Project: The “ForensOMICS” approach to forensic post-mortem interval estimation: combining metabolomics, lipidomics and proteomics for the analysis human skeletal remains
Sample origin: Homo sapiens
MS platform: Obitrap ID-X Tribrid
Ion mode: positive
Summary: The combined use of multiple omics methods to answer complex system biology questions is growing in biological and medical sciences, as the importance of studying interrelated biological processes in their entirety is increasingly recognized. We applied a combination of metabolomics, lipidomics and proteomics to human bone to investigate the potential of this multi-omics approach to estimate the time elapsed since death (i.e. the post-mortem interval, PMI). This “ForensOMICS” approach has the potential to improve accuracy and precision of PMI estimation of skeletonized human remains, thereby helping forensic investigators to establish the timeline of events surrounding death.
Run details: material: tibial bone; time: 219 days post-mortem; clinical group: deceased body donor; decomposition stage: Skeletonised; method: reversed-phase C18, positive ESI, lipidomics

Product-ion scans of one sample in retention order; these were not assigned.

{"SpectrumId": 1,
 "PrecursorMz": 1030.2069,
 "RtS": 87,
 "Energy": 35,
 "peaks": [[106.9209,540],[131.0132,733],[139.0262,617],[143.0026,630],[146.1065,791],[180.8003,748],[205.0367,820],[779.9224,999]]}

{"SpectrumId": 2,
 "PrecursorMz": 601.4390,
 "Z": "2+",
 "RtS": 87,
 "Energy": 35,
 "peaks": [[111.5714,75],[112.3236,70],[117.0908,99],[125.1380,90],[127.5139,92],[133.0856,426],[173.4580,999],[173.4671,225],[177.1119,319],[226.2307,102],[228.2075,97],[309.5222,116],[322.3444,105],[325.2596,116],[331.4354,101],[417.2581,121],[456.0641,115],[1010.9327,134]]}

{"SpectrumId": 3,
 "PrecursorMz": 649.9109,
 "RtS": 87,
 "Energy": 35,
 "peaks": [[89.0594,738],[126.0972,503],[133.0855,999],[173.9625,498],[249.2081,495],[380.0846,530],[626.6048,466]]}

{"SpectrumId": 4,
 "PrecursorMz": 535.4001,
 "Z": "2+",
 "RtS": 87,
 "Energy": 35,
 "peaks": [[112.1900,111],[124.6349,121],[133.0854,999],[138.9213,127],[139.2526,119],[145.6665,125],[153.3839,140],[163.2380,120],[173.4562,477],[173.4655,585],[175.0961,144],[177.1119,273],[704.6602,176],[736.2947,174],[745.1124,209],[978.1363,209],[1014.8046,177],[1024.5095,210]]}

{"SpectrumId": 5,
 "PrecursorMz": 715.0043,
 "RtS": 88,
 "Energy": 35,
 "peaks": [[84.0111,427],[88.9938,390],[89.0598,999],[90.9798,429],[116.1178,450],[133.0861,485],[194.0214,394],[291.8110,393],[355.3861,382],[384.7936,442],[513.8499,410]]}

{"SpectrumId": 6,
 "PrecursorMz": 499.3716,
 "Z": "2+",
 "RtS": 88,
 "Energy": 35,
 "peaks": [[147.3282,165],[147.3358,185],[147.3463,261],[147.3559,511],[147.3663,310],[147.3743,196],[173.4579,999],[173.4669,289],[226.9516,233],[255.4927,168],[294.8780,217],[362.8648,236],[384.2361,188],[521.2926,171],[591.3520,182],[619.0272,164],[742.7108,200],[748.3340,180]]}

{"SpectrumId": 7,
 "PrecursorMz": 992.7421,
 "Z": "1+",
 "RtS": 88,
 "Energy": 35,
 "peaks": [[103.8792,471],[104.9220,565],[125.9856,712],[215.0204,728],[327.2633,999],[496.0570,999]]}

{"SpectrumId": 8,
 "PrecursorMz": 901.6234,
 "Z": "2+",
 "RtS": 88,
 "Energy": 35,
 "peaks": [[173.4594,999],[182.1352,74],[183.5270,67],[191.3838,82],[196.3283,72],[201.4960,70],[202.4403,84],[218.8430,75],[220.5767,79],[258.4680,72],[311.7061,72],[448.8144,87],[517.5275,85],[689.6285,96],[722.4092,94],[912.8515,84]]}

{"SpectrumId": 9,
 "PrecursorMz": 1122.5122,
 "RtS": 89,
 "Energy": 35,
 "peaks": [[143.0942,679],[151.0751,627],[191.7938,679],[211.0943,698],[337.0795,962],[379.9467,805],[385.9071,807],[588.5280,821],[589.0501,730],[601.8920,869],[644.6550,945],[779.3442,999]]}

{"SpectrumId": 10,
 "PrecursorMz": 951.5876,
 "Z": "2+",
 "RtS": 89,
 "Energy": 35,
 "peaks": [[155.9179,77],[161.1147,82],[164.2079,85],[171.9266,76],[172.5930,85],[172.7861,84],[173.4545,283],[173.4638,999],[192.4182,81],[272.5050,112],[282.4211,89],[325.0429,97],[440.5750,96],[719.8010,95],[782.7983,100],[806.6590,103],[828.1941,96],[1635.9718,102]]}

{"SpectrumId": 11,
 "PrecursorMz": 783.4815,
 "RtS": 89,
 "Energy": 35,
 "peaks": [[87.0437,324],[89.0594,999],[97.0973,333],[102.0558,400],[119.8491,475],[133.0855,649],[149.1712,517],[172.0563,614],[175.8939,607],[212.8349,594],[408.0037,691],[505.7748,647],[538.9049,654]]}

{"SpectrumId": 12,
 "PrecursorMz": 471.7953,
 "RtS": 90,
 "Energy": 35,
 "peaks": [[67.6882,223],[89.0595,514],[137.7365,242],[142.1451,253],[173.4560,678],[173.4651,999],[212.5573,239]]}
